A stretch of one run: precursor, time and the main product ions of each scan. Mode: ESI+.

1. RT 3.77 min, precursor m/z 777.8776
129.102 / 17; 133.059 / 26; 143.117 / 23; 144.065 / 10; 159.074 / 23; 171.111 / 18; 187.069 / 26; 189.086 / 11; 199.069 / 11; 201.083 / 14; 215.099 / 11; 217.079 / 20; 227.063 / 100; 244.089 / 20; 245.074 / 57; 258.105 / 12; 262.102 / 10; 288.118 / 25; 298.098 / 13; 316.111 / 99; 387.148 / 38; 388.150 / 13

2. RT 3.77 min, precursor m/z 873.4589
129.099 / 37; 187.069 / 28; 216.096 / 46; 258.105 / 94; 286.137 / 72; 287.132 / 58; 300.153 / 29; 357.172 / 96; 371.189 / 71; 387.180 / 30; 404.212 / 45; 442.261 / 42; 470.258 / 66; 471.259 / 29; 553.293 / 37; 571.305 / 74; 685.348 / 50; 703.349 / 29; 756.379 / 72; 757.385 / 32; 856.438 / 27; 873.459 / 100

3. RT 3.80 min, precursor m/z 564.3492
101.067 / 9; 102.053 / 20; 113.069 / 10; 120.080 / 18; 127.044 / 10; 129.100 / 43; 133.084 / 100; 155.080 / 11; 156.079 / 12; 173.089 / 15; 175.091 / 15; 177.108 / 68; 178.115 / 13; 198.121 / 11; 201.125 / 12; 215.136 / 15; 221.133 / 10; 227.160 / 10; 265.157 / 11; 330.051 / 9; 547.323 / 22; 548.324 / 9

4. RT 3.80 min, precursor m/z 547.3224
114.053 / 22; 120.078 / 29; 129.100 / 100; 130.048 / 24; 133.084 / 35; 152.139 / 17; 155.077 / 22; 159.089 / 22; 169.132 / 20; 185.086 / 19; 185.125 / 20; 197.123 / 21; 198.126 / 18; 207.109 / 24; 208.110 / 17; 213.083 / 24; 215.136 / 22; 226.113 / 36; 230.110 / 17; 240.124 / 25; 351.158 / 17; 359.192 / 18

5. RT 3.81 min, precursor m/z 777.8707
129.100 / 42; 133.059 / 30; 159.073 / 25; 187.067 / 24; 201.081 / 26; 212.099 / 16; 227.061 / 100; 231.092 / 21; 244.088 / 23; 245.072 / 67; 258.102 / 35; 286.101 / 18; 288.114 / 30; 289.118 / 16; 315.120 / 16; 316.107 / 96; 317.110 / 24; 341.139 / 19; 385.170 / 18; 387.142 / 52; 622.014 / 19; 669.289 / 16

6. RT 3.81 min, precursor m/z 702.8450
102.053 / 11; 120.078 / 18; 129.100 / 100; 159.074 / 9; 167.114 / 8; 185.124 / 9; 187.067 / 13; 187.140 / 10; 207.108 / 20; 209.088 / 10; 213.083 / 19; 215.135 / 9; 226.114 / 28; 230.109 / 9; 230.144 / 11; 240.129 / 15; 244.125 / 21; 258.103 / 8; 327.195 / 8; 341.173 / 10; 530.180 / 12; 569.246 / 25

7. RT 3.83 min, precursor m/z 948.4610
129.102 / 12; 143.117 / 10; 171.074 / 7; 187.069 / 11; 227.065 / 36; 245.077 / 30; 258.108 / 11; 288.118 / 21; 289.119 / 8; 298.099 / 9; 301.148 / 24; 304.112 / 6; 316.112 / 100; 317.117 / 21; 318.114 / 8; 372.186 / 6; 387.149 / 72; 388.153 / 21; 486.219 / 16; 700.332 / 7; 815.368 / 6; 948.464 / 6

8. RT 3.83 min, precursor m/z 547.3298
102.054 / 18; 110.070 / 22; 120.080 / 21; 129.101 / 100; 130.049 / 25; 133.087 / 17; 141.067 / 16; 143.119 / 17; 147.079 / 17; 159.073 / 29; 183.147 / 17; 185.089 / 17; 186.122 / 16; 187.069 / 21; 197.124 / 22; 207.114 / 33; 213.088 / 25; 215.138 / 19; 226.118 / 18; 230.112 / 20; 230.147 / 19; 258.112 / 17

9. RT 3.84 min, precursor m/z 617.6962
120.080 / 16; 129.102 / 100; 130.105 / 17; 159.074 / 16; 187.144 / 16; 207.112 / 20; 213.085 / 30; 215.139 / 24; 226.117 / 42; 240.131 / 20; 244.126 / 19; 327.200 / 17; 331.952 / 21; 359.193 / 16; 369.173 / 16; 393.973 / 22; 455.985 / 29; 475.992 / 19; 477.986 / 33; 540.004 / 77; 558.018 / 39; 569.255 / 26

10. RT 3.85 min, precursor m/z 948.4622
129.102 / 6; 133.060 / 8; 143.117 / 5; 169.098 / 4; 187.070 / 9; 187.105 / 4; 199.070 / 5; 215.102 / 6; 217.081 / 5; 227.066 / 23; 245.076 / 15; 258.107 / 10; 286.139 / 4; 288.116 / 19; 298.101 / 4; 301.150 / 18; 316.113 / 100; 317.115 / 10; 369.136 / 4; 387.150 / 49; 388.150 / 7; 486.216 / 7

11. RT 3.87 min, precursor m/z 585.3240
110.069 / 31; 120.079 / 24; 129.101 / 100; 136.074 / 27; 141.105 / 28; 169.099 / 38; 175.120 / 24; 185.091 / 29; 187.140 / 23; 201.121 / 29; 211.143 / 27; 212.104 / 31; 213.054 / 28; 215.139 / 26; 216.098 / 27; 226.120 / 25; 230.076 / 70; 230.119 / 27; 298.139 / 25; 300.190 / 37; 558.018 / 24; 583.288 / 52

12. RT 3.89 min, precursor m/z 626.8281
102.055 / 24; 110.071 / 14; 129.102 / 15; 136.074 / 18; 143.081 / 12; 148.058 / 23; 159.091 / 39; 183.070 / 10; 187.069 / 12; 201.120 / 10; 237.123 / 29; 258.110 / 11; 261.144 / 15; 265.114 / 15; 329.157 / 10; 393.976 / 11; 540.000 / 11; 542.006 / 18; 560.019 / 16; 623.028 / 29; 624.031 / 100; 625.035 / 13

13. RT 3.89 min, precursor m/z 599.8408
110.071 / 72; 120.080 / 100; 127.087 / 73; 129.104 / 53; 130.086 / 41; 136.073 / 42; 141.100 / 53; 143.116 / 90; 147.110 / 47; 167.118 / 40; 169.130 / 54; 171.112 / 58; 192.074 / 61; 209.101 / 100; 217.083 / 48; 298.137 / 45; 322.184 / 67; 413.201 / 42; 441.768 / 56; 493.295 / 57; 514.807 / 43; 567.292 / 50

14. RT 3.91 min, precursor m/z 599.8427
120.081 / 93; 127.086 / 65; 129.101 / 100; 141.064 / 81; 143.117 / 57; 147.112 / 78; 155.081 / 72; 169.132 / 93; 171.109 / 63; 185.092 / 87; 198.089 / 58; 209.102 / 73; 217.080 / 74; 224.097 / 55; 229.154 / 76; 248.161 / 82; 330.164 / 61; 413.202 / 59; 441.266 / 79; 441.769 / 60; 492.286 / 84; 514.795 / 67

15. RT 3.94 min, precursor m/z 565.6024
102.055 / 16; 110.071 / 12; 120.080 / 16; 129.102 / 100; 130.085 / 16; 147.111 / 19; 159.091 / 12; 185.091 / 15; 199.107 / 11; 209.090 / 11; 213.086 / 31; 215.140 / 11; 226.117 / 21; 227.103 / 15; 240.133 / 30; 243.134 / 12; 244.127 / 11; 262.138 / 25; 344.126 / 17; 409.204 / 21; 415.160 / 21; 537.300 / 11

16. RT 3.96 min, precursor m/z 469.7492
110.071 / 100; 120.080 / 64; 129.102 / 19; 141.102 / 22; 147.110 / 18; 169.096 / 35; 173.124 / 12; 176.107 / 15; 181.107 / 23; 186.088 / 12; 209.100 / 34; 221.126 / 11; 223.153 / 12; 237.132 / 17; 262.131 / 31; 280.139 / 86; 281.143 / 11; 296.135 / 11; 308.169 / 13; 377.229 / 12; 393.223 / 34; 419.238 / 11

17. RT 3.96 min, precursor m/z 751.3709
110.070 / 88; 129.101 / 77; 155.081 / 44; 171.075 / 52; 172.075 / 36; 201.122 / 36; 213.085 / 47; 226.156 / 90; 240.135 / 41; 265.080 / 39; 284.122 / 67; 286.139 / 59; 326.095 / 48; 343.231 / 100; 355.160 / 39; 373.172 / 47; 384.202 / 37; 456.205 / 56; 484.238 / 41; 514.272 / 48; 645.343 / 38; 685.305 / 36

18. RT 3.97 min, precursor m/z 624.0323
215.138 / 1; 331.953 / 2; 351.959 / 1; 393.969 / 3; 413.975 / 2; 415.971 / 2; 455.986 / 2; 475.991 / 3; 477.987 / 6; 540.005 / 11; 541.006 / 1; 558.016 / 4; 622.029 / 100; 624.031 / 2

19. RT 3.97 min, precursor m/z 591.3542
120.079 / 32; 129.101 / 100; 133.085 / 69; 136.073 / 26; 145.094 / 24; 147.113 / 33; 156.076 / 61; 159.090 / 41; 187.116 / 36; 197.127 / 29; 201.125 / 30; 203.070 / 29; 213.082 / 25; 226.118 / 41; 229.151 / 28; 242.144 / 26; 243.130 / 29; 244.129 / 48; 356.140 / 26; 438.185 / 27; 485.196 / 25; 499.242 / 28

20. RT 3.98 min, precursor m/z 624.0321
289.942 / 2; 331.953 / 2; 351.959 / 1; 393.970 / 3; 413.975 / 2; 415.971 / 2; 455.986 / 3; 475.992 / 3; 477.988 / 5; 540.005 / 11; 541.008 / 2; 558.016 / 4; 622.029 / 100; 624.034 / 2

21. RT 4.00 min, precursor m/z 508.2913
102.058 / 33; 110.070 / 45; 120.080 / 33; 129.100 / 100; 132.101 / 37; 152.056 / 23; 152.143 / 23; 155.121 / 24; 156.077 / 27; 157.096 / 29; 159.077 / 23; 182.098 / 31; 185.089 / 44; 197.163 / 34; 201.122 / 45; 213.089 / 30; 216.095 / 26; 217.111 / 24; 235.110 / 32; 240.132 / 32; 300.150 / 23; 340.173 / 23

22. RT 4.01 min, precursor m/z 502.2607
110.071 / 26; 120.082 / 33; 127.086 / 16; 129.101 / 100; 131.083 / 14; 136.074 / 23; 141.104 / 17; 147.111 / 26; 155.083 / 16; 185.092 / 19; 187.069 / 43; 197.129 / 15; 200.139 / 24; 201.122 / 33; 213.085 / 49; 215.139 / 18; 226.118 / 29; 244.127 / 31; 247.075 / 15; 260.192 / 24; 318.110 / 14; 421.169 / 14

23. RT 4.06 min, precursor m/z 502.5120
110.072 / 44; 127.090 / 25; 129.102 / 100; 130.085 / 20; 136.074 / 27; 141.074 / 19; 159.091 / 19; 167.117 / 20; 173.127 / 42; 197.127 / 20; 201.121 / 18; 213.087 / 25; 214.086 / 22; 215.139 / 19; 227.108 / 22; 235.029 / 22; 244.125 / 23; 244.161 / 17; 375.169 / 22; 378.134 / 18; 444.216 / 20; 458.217 / 19

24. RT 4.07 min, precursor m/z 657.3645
110.070 / 4; 120.080 / 3; 129.064 / 2; 129.101 / 4; 136.070 / 2; 141.102 / 2; 175.111 / 2; 185.094 / 3; 185.127 / 2; 186.119 / 3; 187.102 / 2; 199.107 / 3; 200.138 / 2; 201.086 / 2; 204.100 / 2; 213.088 / 2; 215.141 / 2; 225.098 / 2; 240.136 / 2; 294.183 / 2; 356.144 / 2; 657.366 / 100

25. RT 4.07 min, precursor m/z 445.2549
110.070 / 69; 120.080 / 31; 129.103 / 100; 136.074 / 43; 143.078 / 82; 155.080 / 34; 173.093 / 35; 173.128 / 37; 183.149 / 47; 185.093 / 46; 187.105 / 64; 191.088 / 37; 213.085 / 93; 215.100 / 44; 223.155 / 53; 226.154 / 36; 254.158 / 32; 267.159 / 29; 283.176 / 51; 330.123 / 34; 366.171 / 29; 427.177 / 39

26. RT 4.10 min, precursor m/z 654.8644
110.071 / 100; 129.103 / 86; 133.084 / 42; 159.083 / 46; 166.062 / 36; 169.096 / 29; 177.109 / 58; 183.145 / 35; 185.092 / 51; 187.144 / 41; 217.138 / 30; 226.086 / 32; 229.117 / 53; 240.096 / 38; 244.165 / 41; 245.074 / 34; 255.145 / 38; 304.157 / 43; 327.199 / 32; 379.220 / 30; 493.236 / 31; 654.860 / 30

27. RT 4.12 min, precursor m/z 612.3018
110.071 / 21; 120.080 / 16; 129.101 / 9; 130.084 / 5; 136.074 / 14; 147.112 / 9; 162.101 / 6; 166.060 / 18; 192.101 / 11; 193.099 / 5; 207.124 / 8; 235.117 / 26; 237.122 / 100; 238.126 / 14; 246.180 / 7; 257.138 / 7; 265.117 / 23; 266.120 / 6; 285.134 / 7; 474.907 / 5; 497.213 / 6; 589.329 / 7

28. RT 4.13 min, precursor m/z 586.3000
101.070 / 31; 110.069 / 46; 120.080 / 83; 129.101 / 100; 136.075 / 55; 155.077 / 36; 156.076 / 72; 169.131 / 33; 197.128 / 47; 201.123 / 37; 219.148 / 63; 227.100 / 28; 228.134 / 34; 240.136 / 28; 258.102 / 28; 267.109 / 38; 284.124 / 32; 285.118 / 43; 329.157 / 30; 457.214 / 28; 558.011 / 33; 559.251 / 28

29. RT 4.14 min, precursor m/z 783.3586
120.078 / 14; 127.087 / 12; 129.102 / 100; 130.105 / 13; 147.112 / 13; 157.100 / 12; 198.120 / 12; 209.088 / 17; 226.119 / 28; 226.152 / 11; 227.120 / 15; 243.145 / 11; 244.130 / 68; 262.139 / 24; 286.136 / 10; 288.139 / 11; 314.171 / 13; 401.204 / 11; 433.216 / 10; 530.195 / 17; 569.285 / 12; 783.359 / 36

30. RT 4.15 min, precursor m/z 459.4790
110.071 / 100; 120.081 / 46; 129.102 / 10; 130.086 / 12; 136.076 / 87; 147.112 / 14; 162.101 / 11; 166.060 / 20; 174.091 / 12; 192.101 / 13; 195.087 / 9; 207.123 / 14; 212.117 / 9; 225.098 / 10; 235.117 / 38; 237.122 / 41; 238.124 / 8; 257.138 / 14; 283.144 / 10; 285.134 / 11; 382.149 / 8; 400.160 / 14

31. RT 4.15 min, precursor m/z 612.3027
110.071 / 38; 120.080 / 24; 129.103 / 8; 130.086 / 9; 136.075 / 19; 147.113 / 13; 162.103 / 6; 166.060 / 18; 192.101 / 10; 193.098 / 6; 201.123 / 7; 207.123 / 14; 235.118 / 31; 237.122 / 100; 238.126 / 18; 246.179 / 7; 257.139 / 10; 265.117 / 32; 285.134 / 8; 382.185 / 8; 497.211 / 7; 589.328 / 9

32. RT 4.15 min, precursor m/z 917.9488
110.072 / 20; 120.081 / 32; 166.062 / 25; 207.119 / 22; 216.097 / 19; 235.117 / 45; 237.122 / 100; 265.117 / 92; 382.185 / 36; 412.181 / 29; 509.235 / 21; 589.328 / 28; 646.292 / 21; 663.329 / 19; 663.831 / 27; 711.854 / 52; 712.363 / 42; 712.871 / 23; 785.888 / 26; 795.366 / 23; 844.418 / 21; 917.955 / 59

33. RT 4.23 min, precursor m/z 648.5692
101.073 / 23; 102.051 / 25; 110.070 / 68; 120.079 / 41; 129.100 / 30; 130.059 / 46; 130.082 / 33; 136.069 / 22; 157.131 / 100; 159.089 / 41; 173.124 / 43; 185.090 / 25; 185.125 / 65; 186.086 / 30; 186.128 / 22; 187.101 / 22; 195.109 / 23; 201.122 / 31; 213.082 / 37; 311.174 / 23; 333.150 / 23; 381.163 / 21

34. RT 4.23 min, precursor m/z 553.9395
102.054 / 47; 110.069 / 78; 120.073 / 60; 129.100 / 62; 130.103 / 26; 131.078 / 37; 136.077 / 46; 143.116 / 32; 157.057 / 50; 173.088 / 41; 173.127 / 28; 175.068 / 48; 192.080 / 34; 201.119 / 34; 203.060 / 54; 211.139 / 25; 221.124 / 31; 229.114 / 26; 233.121 / 28; 260.083 / 100; 366.171 / 28; 437.204 / 28

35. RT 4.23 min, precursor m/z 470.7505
120.078 / 100; 129.101 / 42; 130.081 / 14; 136.069 / 15; 147.109 / 22; 155.079 / 12; 159.109 / 12; 166.090 / 18; 171.109 / 12; 181.092 / 11; 199.101 / 14; 201.118 / 17; 226.155 / 15; 233.162 / 17; 236.101 / 14; 240.127 / 13; 248.154 / 18; 263.131 / 14; 274.182 / 20; 318.156 / 13; 349.200 / 11; 389.209 / 13

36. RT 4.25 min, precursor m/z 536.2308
110.068 / 82; 120.078 / 21; 130.046 / 16; 136.071 / 69; 147.072 / 23; 162.098 / 11; 166.056 / 22; 174.086 / 14; 192.095 / 21; 193.092 / 12; 195.080 / 13; 207.117 / 19; 225.090 / 10; 235.111 / 37; 237.115 / 100; 238.119 / 18; 257.131 / 15; 265.109 / 10; 283.134 / 10; 285.126 / 10; 382.172 / 11; 400.146 / 14

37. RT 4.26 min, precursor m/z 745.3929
116.066 / 2; 126.055 / 2; 129.097 / 6; 133.056 / 2; 133.083 / 3; 147.071 / 2; 162.083 / 2; 183.143 / 2; 185.155 / 2; 195.104 / 2; 199.177 / 2; 201.112 / 3; 211.137 / 2; 213.079 / 2; 226.112 / 2; 229.156 / 2; 455.212 / 2; 467.285 / 2; 471.230 / 2; 690.297 / 2; 709.284 / 2; 745.396 / 100

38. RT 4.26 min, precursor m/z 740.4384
120.077 / 10; 129.098 / 21; 131.066 / 19; 133.081 / 100; 134.083 / 16; 171.106 / 12; 172.071 / 12; 175.091 / 10; 177.106 / 54; 202.073 / 13; 213.081 / 12; 215.097 / 14; 221.129 / 11; 229.112 / 11; 252.119 / 11; 265.154 / 14; 267.174 / 12; 310.176 / 10; 680.378 / 11; 713.393 / 10; 723.419 / 15; 740.433 / 20

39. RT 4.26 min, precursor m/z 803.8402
110.067 / 43; 120.076 / 30; 136.068 / 16; 147.072 / 27; 195.079 / 14; 207.117 / 27; 215.129 / 13; 235.111 / 38; 237.114 / 79; 238.117 / 20; 256.124 / 17; 265.109 / 100; 266.110 / 15; 283.131 / 12; 413.179 / 12; 499.207 / 11; 500.212 / 13; 549.731 / 36; 550.238 / 13; 598.257 / 20; 598.759 / 28; 803.845 / 23

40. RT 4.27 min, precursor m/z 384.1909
83.026 / 19; 110.067 / 39; 120.079 / 18; 149.026 / 24; 156.130 / 26; 167.075 / 19; 178.117 / 23; 181.090 / 19; 183.071 / 29; 185.945 / 18; 204.080 / 21; 205.123 / 78; 209.044 / 19; 221.124 / 28; 221.905 / 22; 288.139 / 18; 302.125 / 18; 331.192 / 22; 356.240 / 19; 359.681 / 18; 370.203 / 20; 384.189 / 100

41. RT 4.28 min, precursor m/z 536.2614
110.074 / 84; 120.084 / 22; 130.053 / 19; 136.079 / 55; 147.080 / 24; 166.064 / 21; 174.096 / 17; 192.107 / 20; 193.103 / 12; 195.092 / 11; 207.129 / 17; 218.118 / 8; 235.124 / 44; 237.129 / 100; 238.132 / 13; 257.145 / 13; 265.126 / 11; 282.124 / 11; 283.152 / 12; 285.141 / 10; 382.195 / 14; 400.171 / 12

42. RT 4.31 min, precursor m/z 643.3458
102.059 / 41; 110.076 / 18; 129.107 / 70; 136.081 / 30; 141.109 / 14; 155.087 / 19; 185.135 / 15; 199.079 / 16; 201.112 / 14; 213.094 / 14; 216.105 / 22; 219.088 / 13; 230.158 / 25; 243.109 / 18; 245.088 / 26; 247.086 / 14; 250.127 / 16; 263.150 / 100; 264.153 / 31; 284.177 / 14; 358.131 / 15; 602.052 / 17

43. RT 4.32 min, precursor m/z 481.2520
110.075 / 100; 120.088 / 25; 129.109 / 17; 162.097 / 11; 170.099 / 12; 183.118 / 35; 185.098 / 15; 187.112 / 12; 195.098 / 12; 207.130 / 15; 212.124 / 12; 213.094 / 12; 226.163 / 14; 235.124 / 13; 244.169 / 12; 248.125 / 13; 263.114 / 14; 264.116 / 14; 285.144 / 13; 365.203 / 12; 382.197 / 15; 397.702 / 16

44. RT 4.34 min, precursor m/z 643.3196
102.053 / 40; 114.058 / 31; 120.080 / 25; 129.101 / 80; 136.075 / 29; 155.115 / 27; 159.090 / 24; 181.096 / 23; 186.085 / 22; 187.107 / 32; 201.120 / 28; 226.155 / 29; 229.097 / 24; 243.093 / 28; 245.077 / 45; 263.138 / 100; 264.141 / 38; 300.163 / 27; 330.132 / 33; 334.175 / 23; 378.224 / 23; 445.200 / 33

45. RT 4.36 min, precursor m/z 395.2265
102.060 / 29; 103.053 / 24; 110.071 / 58; 120.083 / 47; 133.086 / 100; 138.094 / 35; 143.077 / 32; 143.121 / 29; 144.077 / 46; 146.092 / 25; 155.092 / 26; 173.122 / 27; 177.111 / 39; 190.085 / 29; 235.111 / 26; 243.124 / 27; 245.103 / 25; 251.151 / 39; 323.168 / 29; 327.168 / 25; 329.177 / 33; 337.204 / 30

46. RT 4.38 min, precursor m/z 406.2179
120.081 / 48; 129.103 / 44; 143.007 / 28; 152.953 / 29; 162.101 / 26; 166.058 / 25; 177.051 / 26; 184.119 / 28; 209.113 / 54; 229.122 / 31; 235.146 / 26; 240.112 / 41; 248.150 / 31; 254.132 / 26; 277.092 / 31; 304.146 / 28; 319.189 / 27; 341.233 / 34; 372.145 / 28; 398.225 / 27; 403.711 / 27; 406.220 / 100

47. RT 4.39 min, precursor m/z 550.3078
104.053 / 45; 110.071 / 73; 120.080 / 46; 129.105 / 92; 143.083 / 54; 143.120 / 23; 144.083 / 23; 155.083 / 32; 169.096 / 29; 185.094 / 32; 187.107 / 36; 201.122 / 29; 213.086 / 100; 215.102 / 25; 223.156 / 30; 226.155 / 59; 251.151 / 29; 265.163 / 29; 283.173 / 39; 312.155 / 31; 411.276 / 23; 528.348 / 32

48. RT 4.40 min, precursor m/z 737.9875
110.070 / 29; 120.080 / 41; 129.102 / 56; 145.062 / 23; 159.073 / 52; 171.076 / 29; 187.113 / 35; 201.127 / 47; 211.149 / 26; 213.085 / 24; 215.105 / 29; 217.079 / 22; 226.121 / 24; 230.119 / 22; 235.142 / 24; 260.088 / 100; 286.099 / 26; 287.133 / 22; 331.121 / 22; 346.141 / 29; 384.152 / 27; 402.160 / 31

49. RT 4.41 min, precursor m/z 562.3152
120.081 / 100; 121.084 / 10; 129.101 / 14; 136.072 / 8; 158.092 / 12; 165.101 / 43; 166.106 / 7; 186.086 / 22; 199.177 / 8; 226.153 / 10; 242.081 / 11; 252.097 / 8; 259.108 / 17; 276.134 / 14; 297.118 / 8; 299.170 / 14; 300.175 / 8; 321.153 / 10; 338.183 / 8; 437.246 / 12; 500.349 / 9; 550.334 / 9

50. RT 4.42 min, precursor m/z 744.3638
129.103 / 43; 155.081 / 15; 186.122 / 26; 187.069 / 16; 213.085 / 18; 227.102 / 15; 247.108 / 38; 258.108 / 15; 260.087 / 70; 283.175 / 100; 284.179 / 30; 328.150 / 14; 328.188 / 17; 331.123 / 23; 357.146 / 15; 380.230 / 15; 384.150 / 24; 402.160 / 38; 403.162 / 16; 515.248 / 23; 529.278 / 80; 530.274 / 26

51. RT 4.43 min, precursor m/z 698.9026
110.070 / 32; 120.079 / 49; 129.101 / 92; 130.052 / 26; 130.107 / 28; 136.078 / 29; 155.083 / 26; 159.075 / 26; 171.075 / 41; 173.127 / 32; 183.111 / 44; 183.147 / 28; 201.123 / 55; 219.085 / 27; 226.117 / 27; 226.155 / 32; 229.117 / 100; 247.137 / 27; 251.139 / 33; 273.118 / 27; 387.174 / 30; 442.190 / 27

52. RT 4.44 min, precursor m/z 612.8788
120.080 / 22; 129.102 / 24; 165.102 / 11; 169.097 / 15; 169.133 / 11; 181.098 / 8; 187.142 / 11; 197.092 / 11; 201.119 / 11; 213.086 / 10; 215.101 / 31; 215.138 / 100; 216.141 / 9; 242.183 / 9; 276.132 / 10; 282.180 / 12; 286.177 / 13; 310.174 / 11; 329.182 / 9; 386.238 / 8; 456.299 / 9; 612.878 / 14

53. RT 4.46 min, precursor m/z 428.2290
96.035 / 9; 120.079 / 14; 124.077 / 8; 133.085 / 16; 136.062 / 10; 159.087 / 11; 169.102 / 13; 177.114 / 21; 183.148 / 9; 187.105 / 13; 196.076 / 8; 235.113 / 8; 237.859 / 8; 240.108 / 15; 245.074 / 9; 313.221 / 9; 357.178 / 9; 403.712 / 10; 425.217 / 19; 425.720 / 17; 426.219 / 11; 428.228 / 100

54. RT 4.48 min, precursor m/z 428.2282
104.051 / 17; 110.069 / 33; 129.106 / 27; 136.081 / 20; 155.083 / 17; 159.087 / 16; 166.057 / 16; 177.113 / 26; 178.128 / 17; 181.112 / 18; 182.066 / 19; 235.118 / 25; 307.949 / 16; 325.185 / 19; 339.231 / 19; 345.091 / 18; 370.206 / 18; 370.681 / 18; 371.144 / 18; 377.192 / 16; 400.651 / 18; 428.229 / 100

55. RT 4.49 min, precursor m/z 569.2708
110.071 / 36; 120.081 / 19; 136.075 / 41; 166.059 / 13; 183.111 / 9; 192.101 / 14; 193.099 / 7; 195.088 / 10; 207.123 / 15; 228.134 / 9; 229.117 / 15; 235.118 / 30; 236.118 / 8; 237.122 / 100; 238.125 / 18; 265.118 / 21; 283.142 / 12; 285.133 / 9; 364.176 / 8; 432.189 / 8; 489.725 / 8; 497.212 / 7

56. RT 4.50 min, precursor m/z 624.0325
331.954 / 1; 351.959 / 1; 393.970 / 3; 413.976 / 2; 415.971 / 2; 455.985 / 2; 475.992 / 2; 477.988 / 4; 540.005 / 11; 541.006 / 2; 558.016 / 4; 622.029 / 100; 624.032 / 2

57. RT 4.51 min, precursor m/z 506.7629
110.072 / 60; 120.081 / 100; 129.101 / 23; 131.081 / 26; 152.054 / 19; 155.081 / 23; 166.064 / 35; 185.090 / 19; 195.086 / 31; 200.136 / 30; 201.122 / 42; 212.101 / 45; 215.105 / 19; 223.105 / 27; 232.124 / 20; 249.133 / 20; 260.132 / 26; 269.124 / 20; 280.173 / 22; 326.154 / 19; 331.192 / 23; 365.202 / 37

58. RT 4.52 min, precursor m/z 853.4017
110.071 / 29; 120.081 / 24; 166.061 / 13; 200.102 / 14; 207.124 / 15; 228.133 / 18; 229.117 / 17; 235.117 / 31; 237.123 / 100; 238.125 / 14; 246.144 / 12; 265.118 / 84; 344.160 / 9; 412.188 / 14; 589.771 / 12; 599.289 / 14; 599.787 / 9; 600.289 / 10; 647.814 / 25; 648.310 / 18; 721.341 / 14; 853.402 / 33

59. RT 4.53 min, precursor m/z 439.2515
110.071 / 100; 111.074 / 21; 120.080 / 66; 121.083 / 26; 129.102 / 26; 133.085 / 77; 136.075 / 86; 158.096 / 17; 174.092 / 21; 177.110 / 51; 187.144 / 42; 204.141 / 17; 207.122 / 24; 216.094 / 17; 217.130 / 17; 231.147 / 17; 235.119 / 22; 237.120 / 36; 319.145 / 23; 330.130 / 17; 391.192 / 17; 435.224 / 18

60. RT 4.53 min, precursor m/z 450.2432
110.071 / 11; 120.081 / 29; 129.103 / 18; 130.106 / 7; 133.089 / 9; 137.081 / 7; 143.080 / 13; 147.113 / 7; 155.079 / 9; 155.115 / 7; 166.090 / 7; 173.129 / 8; 177.113 / 13; 183.111 / 11; 201.120 / 17; 213.086 / 12; 214.087 / 7; 235.108 / 7; 283.174 / 10; 322.190 / 9; 447.231 / 9; 450.241 / 100

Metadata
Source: Homo sapiens
MS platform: maXis
Preparation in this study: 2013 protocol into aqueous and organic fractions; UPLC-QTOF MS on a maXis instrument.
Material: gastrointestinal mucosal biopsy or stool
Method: aqueous extract, maXis
Title: Human dataset
